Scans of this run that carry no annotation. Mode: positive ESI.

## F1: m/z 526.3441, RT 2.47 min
184.0733(1.000)
508.3662(0.664)
185.0763(0.431)
186.0774(0.301)
104.1077(0.236)
105.1106(0.082)
343.3104(0.067)
125.0002(0.062)
524.6919(0.060)
86.0977(0.045)
449.2973(0.043)

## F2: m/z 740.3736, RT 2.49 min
546.3508(1.000)
487.2800(0.208)
740.3756(0.126)

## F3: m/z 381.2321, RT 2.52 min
321.2104(1.000)
339.2202(0.176)
340.1864(0.118)
381.2275(0.117)

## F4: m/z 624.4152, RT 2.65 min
562.3170(1.000)
624.4195(0.670)
607.4678(0.236)
525.3685(0.199)
59.0621(0.163)
589.4808(0.137)
607.5012(0.107)
553.4440(0.102)
506.2844(0.078)
524.3904(0.060)
465.1900(0.056)
580.3345(0.042)

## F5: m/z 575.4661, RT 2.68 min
557.4442(1.000)
557.4672(0.527)
461.3608(0.281)
291.2246(0.237)
515.2447(0.210)
425.3327(0.191)
403.3553(0.186)
401.3198(0.123)
443.3493(0.097)
373.3279(0.089)
349.3051(0.086)
255.2193(0.074)
515.3390(0.070)
389.3631(0.061)
121.0969(0.051)
405.3296(0.046)
223.1632(0.046)
389.3417(0.046)

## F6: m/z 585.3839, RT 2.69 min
585.3831(1.000)
220.1772(0.645)
219.1752(0.511)
195.0378(0.359)
221.1830(0.272)
568.4777(0.056)
116.9648(0.051)
371.2244(0.045)
532.4382(0.033)
133.0829(0.027)

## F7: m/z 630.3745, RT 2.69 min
630.3741(1.000)
531.2703(0.799)
119.0853(0.152)
100.1129(0.143)
600.3109(0.134)
355.0749(0.117)
397.1929(0.106)
263.1248(0.101)
411.1791(0.083)
133.0614(0.076)
429.0831(0.068)
613.1288(0.061)
397.2126(0.049)
613.3851(0.040)
599.8122(0.040)
371.1029(0.035)

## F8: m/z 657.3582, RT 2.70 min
640.3122(1.000)
584.2495(0.302)
583.2468(0.106)
637.3036(0.103)
638.3055(0.096)
528.1870(0.054)
639.3095(0.049)
581.2444(0.040)

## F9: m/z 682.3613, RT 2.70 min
682.3597(1.000)
637.3013(0.246)
581.2408(0.132)
525.1779(0.029)

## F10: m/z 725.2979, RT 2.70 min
195.0356(1.000)
695.3021(0.356)
638.3011(0.242)
694.7981(0.215)
637.3116(0.204)
88.0751(0.131)
581.2269(0.125)
686.8035(0.120)
656.2678(0.117)
637.2774(0.116)
581.2507(0.107)
656.7765(0.101)
686.7660(0.094)
525.1742(0.060)
686.2811(0.051)

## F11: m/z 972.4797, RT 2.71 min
637.3018(1.000)
654.3300(0.295)
581.2411(0.181)
972.4789(0.164)
638.3086(0.046)

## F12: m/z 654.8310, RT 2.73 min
637.3018(1.000)
581.2401(0.741)
638.3081(0.666)
525.1790(0.260)
582.2457(0.250)
337.0238(0.088)
393.0860(0.086)
526.1833(0.059)
469.1171(0.055)

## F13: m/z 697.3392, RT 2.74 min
637.3043(1.000)
581.2404(0.313)
525.1791(0.049)

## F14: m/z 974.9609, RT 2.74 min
637.3024(1.000)
659.2841(0.720)
974.9557(0.531)
638.3072(0.196)
581.2392(0.160)
654.3313(0.141)
639.3127(0.128)
640.3130(0.086)
655.3321(0.044)

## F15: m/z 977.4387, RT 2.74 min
659.2840(1.000)
977.4362(0.753)
637.2916(0.061)
638.3123(0.058)
660.2852(0.043)

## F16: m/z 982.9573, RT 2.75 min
675.2578(1.000)
637.3025(0.941)
982.9445(0.368)
581.2367(0.154)
654.3201(0.143)
654.3448(0.070)
676.2584(0.049)

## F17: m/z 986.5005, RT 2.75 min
637.3052(1.000)
682.3605(0.883)
986.4886(0.218)
654.3289(0.207)
581.2397(0.132)
659.2914(0.057)
638.3074(0.043)
675.2544(0.042)

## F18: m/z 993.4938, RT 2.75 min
637.3050(1.000)
695.3547(0.640)
638.3082(0.449)
696.3569(0.374)
581.2448(0.175)
654.3142(0.108)
655.3236(0.076)
582.2365(0.056)
654.3340(0.053)
696.4183(0.052)
993.5073(0.047)

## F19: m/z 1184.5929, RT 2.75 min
531.2735(1.000)
1184.5950(0.367)
637.3038(0.103)
548.2991(0.080)
397.2005(0.049)

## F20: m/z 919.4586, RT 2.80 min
637.3056(1.000)
531.2748(0.788)
638.3099(0.264)
654.3311(0.204)
581.2422(0.181)
582.2452(0.063)
548.3031(0.059)
397.2011(0.051)
119.0858(0.041)

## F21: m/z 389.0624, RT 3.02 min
195.0359(1.000)
116.9687(0.249)
371.0533(0.242)
389.0630(0.095)

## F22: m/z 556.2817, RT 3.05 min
539.2534(1.000)
373.0989(0.922)
357.0687(0.607)
371.1020(0.296)
355.0707(0.226)
372.1025(0.201)
223.0641(0.183)
159.0811(0.178)
356.0714(0.154)
225.0605(0.152)
283.0486(0.142)
268.9964(0.120)
556.2742(0.114)
539.1472(0.114)
281.0519(0.109)
483.1922(0.101)
267.0000(0.093)
282.0525(0.059)
521.1342(0.057)
207.0318(0.055)
224.0645(0.054)
299.0833(0.054)
209.0300(0.050)
175.0159(0.048)
267.9998(0.048)
231.0774(0.042)

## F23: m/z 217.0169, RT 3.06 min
217.0188(1.000)
175.9839(0.212)
173.0841(0.203)
155.0685(0.178)
157.9737(0.137)
115.9626(0.099)
83.0488(0.094)
98.9739(0.078)
111.0437(0.073)
129.0502(0.067)
133.9729(0.053)
101.0624(0.051)
199.0981(0.047)
148.9686(0.041)
127.0825(0.038)
158.0095(0.037)
200.1399(0.036)
55.0583(0.025)
54.9918(0.025)
113.0558(0.018)
98.9645(0.017)
157.0270(0.011)
143.0775(0.010)

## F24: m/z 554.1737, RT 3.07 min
371.1014(1.000)
355.0697(0.736)
223.0638(0.272)
281.0509(0.231)
554.1746(0.186)
266.9993(0.172)
207.0315(0.084)
537.1479(0.070)
297.0819(0.068)
519.1384(0.041)

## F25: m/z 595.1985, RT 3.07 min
595.2014(1.000)
560.4734(0.391)
59.0632(0.363)
578.4861(0.239)
542.4558(0.124)
577.4836(0.039)
401.1851(0.029)
559.4543(0.028)
420.3950(0.026)
405.3689(0.025)
559.4785(0.024)
406.3791(0.022)
315.2567(0.016)

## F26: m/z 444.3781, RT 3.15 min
444.3800(1.000)
59.0635(0.691)
311.2941(0.064)
427.3091(0.049)
399.2511(0.031)

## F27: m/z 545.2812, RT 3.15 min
435.1691(1.000)
545.2768(0.376)
229.0030(0.356)
183.0416(0.138)
379.1050(0.117)
361.0894(0.048)

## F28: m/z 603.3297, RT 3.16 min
603.3350(1.000)
435.1669(0.389)
323.2747(0.078)
59.0619(0.075)
195.0453(0.061)
487.4156(0.048)
483.1872(0.048)
229.0054(0.041)
481.2045(0.036)
481.2332(0.036)
379.1288(0.032)
585.4308(0.026)
543.3627(0.025)
515.1758(0.025)
222.1904(0.016)

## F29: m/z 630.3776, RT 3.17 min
630.3842(1.000)
531.2720(0.464)
100.1128(0.169)
119.0874(0.094)
411.1853(0.054)
613.4049(0.052)
263.1310(0.045)
397.1885(0.030)
453.3620(0.023)
397.2095(0.021)

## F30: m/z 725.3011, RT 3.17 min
195.0361(1.000)
725.3018(0.298)
116.9681(0.071)

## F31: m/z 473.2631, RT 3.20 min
473.2657(1.000)
195.0353(0.405)
59.0629(0.201)
279.0944(0.147)
219.1735(0.116)
220.1779(0.100)
116.9675(0.051)
237.0841(0.046)
420.2354(0.034)
438.3320(0.029)
145.1029(0.027)
306.1910(0.025)
413.0551(0.023)
456.2372(0.020)
456.3170(0.020)

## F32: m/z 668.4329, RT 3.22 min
608.4990(1.000)
323.2254(0.665)
324.2287(0.602)
668.4323(0.289)
342.2387(0.192)
341.2383(0.179)
309.2105(0.149)
310.2155(0.119)
651.3149(0.116)
384.2479(0.103)
607.5026(0.102)
651.4349(0.082)
383.2490(0.063)
626.5068(0.060)
327.2251(0.046)

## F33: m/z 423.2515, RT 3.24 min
341.1994(1.000)
382.2264(0.301)
423.2469(0.137)
359.2145(0.137)
170.9942(0.096)
156.9806(0.095)
400.2327(0.091)
199.0262(0.063)
187.0278(0.059)
158.9936(0.056)
173.0112(0.052)
185.0112(0.041)
406.3661(0.041)

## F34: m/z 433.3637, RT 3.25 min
433.3680(1.000)
416.2133(0.331)
119.0858(0.121)
415.2547(0.059)
319.2831(0.054)
120.0860(0.052)
398.2307(0.044)
281.1375(0.043)
279.1180(0.043)
415.3410(0.037)
349.1641(0.036)
136.0881(0.030)
416.2518(0.030)
415.3662(0.030)
195.0415(0.029)
302.8511(0.025)
282.1540(0.024)
416.2734(0.022)
416.3059(0.022)
321.0193(0.020)
313.2782(0.019)
107.0898(0.019)
147.1208(0.018)
147.0682(0.016)
70.0390(0.015)
392.2092(0.014)
377.0913(0.014)
351.2004(0.014)

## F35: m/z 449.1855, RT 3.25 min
449.1836(1.000)
243.0187(0.292)
417.1605(0.133)
117.0107(0.094)
147.0197(0.076)
367.2882(0.063)
361.1003(0.058)
372.1042(0.057)
165.0338(0.040)
389.2576(0.034)
389.2304(0.033)
323.1829(0.027)
330.1960(0.025)
388.9670(0.021)
197.0515(0.021)
83.0488(0.021)
387.1576(0.021)
213.0072(0.020)
367.2702(0.019)
267.1073(0.019)
149.0342(0.019)
129.0123(0.018)
159.0197(0.017)
147.0805(0.017)
356.0839(0.016)
330.9313(0.015)
432.3097(0.014)
353.1975(0.012)

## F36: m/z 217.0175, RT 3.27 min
217.0180(1.000)
173.0798(0.113)
155.0700(0.112)
175.9828(0.033)
83.0498(0.030)
111.0442(0.028)
55.0582(0.023)
127.0694(0.017)
115.9667(0.016)
129.0714(0.013)
157.9767(0.010)
113.0569(0.008)
99.0436(0.008)
79.0580(0.007)

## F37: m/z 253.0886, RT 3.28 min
195.0353(1.000)
116.9678(0.638)
59.0627(0.291)
253.0875(0.074)
134.9772(0.052)

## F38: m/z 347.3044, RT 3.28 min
287.2266(1.000)
330.2526(0.903)
294.1701(0.746)
329.2960(0.676)
347.3070(0.463)
312.2033(0.439)
329.2837(0.338)
153.0611(0.307)
83.0876(0.226)
124.1141(0.208)
72.0897(0.105)
57.0721(0.047)

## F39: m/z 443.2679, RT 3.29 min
323.2251(1.000)
443.2616(0.271)
341.2373(0.232)
309.2088(0.200)
383.2488(0.199)
327.2224(0.069)

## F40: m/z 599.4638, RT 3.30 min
599.4598(1.000)
220.1768(0.502)
219.1734(0.368)
221.1801(0.193)
582.3771(0.068)
546.4909(0.039)

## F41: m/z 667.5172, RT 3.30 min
667.5217(1.000)
323.2251(0.686)
607.4922(0.589)
309.2091(0.154)
341.2280(0.109)
383.2500(0.094)
341.2468(0.086)
650.3321(0.080)
327.2204(0.076)
626.1160(0.052)
383.2769(0.047)
359.2468(0.037)
607.4547(0.032)
367.2758(0.029)

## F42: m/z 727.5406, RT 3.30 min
667.5168(1.000)
607.4931(0.243)
383.2540(0.241)
323.2248(0.216)
443.2672(0.188)
309.2090(0.119)
686.4971(0.085)
341.2367(0.076)

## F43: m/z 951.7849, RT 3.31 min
667.5153(1.000)
951.7861(0.185)
607.4954(0.130)
891.7750(0.052)
309.2107(0.043)

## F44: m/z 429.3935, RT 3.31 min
347.1941(1.000)
371.0639(0.636)
394.3737(0.492)
309.2442(0.363)
384.3360(0.324)
116.9778(0.268)
309.2591(0.218)
235.0664(0.190)
97.1039(0.163)
376.1871(0.160)
345.1642(0.153)
59.0630(0.095)
394.3513(0.082)
81.0724(0.074)
81.0800(0.074)

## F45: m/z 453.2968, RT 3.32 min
327.2903(1.000)
259.0673(0.583)
435.2818(0.252)
240.1603(0.246)
435.3003(0.239)
217.0098(0.197)
418.3644(0.195)
210.1846(0.101)
436.3683(0.080)
418.3907(0.078)
59.0614(0.063)
237.0820(0.059)
217.0222(0.056)
195.0382(0.053)
165.0343(0.049)

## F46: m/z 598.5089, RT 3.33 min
219.1746(1.000)
220.1777(0.716)
581.3737(0.097)

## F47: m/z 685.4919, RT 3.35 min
685.4869(1.000)
433.2477(0.210)
668.3351(0.137)
401.2538(0.120)
668.4904(0.107)
430.0945(0.103)
327.2870(0.090)
627.0828(0.062)
644.4493(0.050)
401.2053(0.050)
195.0490(0.042)
400.1973(0.040)
667.4563(0.039)
355.0590(0.037)
625.3329(0.037)
401.1819(0.030)
640.4418(0.025)
603.3812(0.024)
491.3618(0.022)
120.0894(0.016)
668.4083(0.013)
401.2321(0.010)
343.1914(0.009)

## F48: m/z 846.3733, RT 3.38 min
829.3448(1.000)
846.3707(0.716)
551.2286(0.176)
279.1213(0.074)
695.2715(0.072)
397.2021(0.043)

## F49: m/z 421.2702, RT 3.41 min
404.2357(1.000)
169.0255(0.728)
421.2732(0.517)
256.9954(0.338)
386.3418(0.237)
129.0210(0.205)
404.3039(0.182)
330.1712(0.164)
112.9967(0.128)
330.1584(0.110)
326.0421(0.082)
158.0210(0.076)
275.0126(0.050)
59.0621(0.046)

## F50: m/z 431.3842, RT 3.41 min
431.3845(1.000)
237.0831(0.683)
195.0351(0.329)
228.1971(0.164)
116.9697(0.106)
175.1415(0.100)
163.1519(0.096)
244.1843(0.078)
413.3154(0.061)
147.1203(0.061)
228.1769(0.061)
198.1844(0.057)
226.1806(0.045)
161.0374(0.038)
161.0541(0.038)
83.0884(0.037)
244.1973(0.031)

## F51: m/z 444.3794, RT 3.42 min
444.3788(1.000)
59.0627(0.572)
324.2285(0.168)
427.3054(0.064)
310.2144(0.063)
323.2225(0.056)
342.2430(0.044)
250.1749(0.044)
427.3370(0.040)
315.1851(0.034)
409.3423(0.027)
363.3616(0.026)
384.2581(0.023)

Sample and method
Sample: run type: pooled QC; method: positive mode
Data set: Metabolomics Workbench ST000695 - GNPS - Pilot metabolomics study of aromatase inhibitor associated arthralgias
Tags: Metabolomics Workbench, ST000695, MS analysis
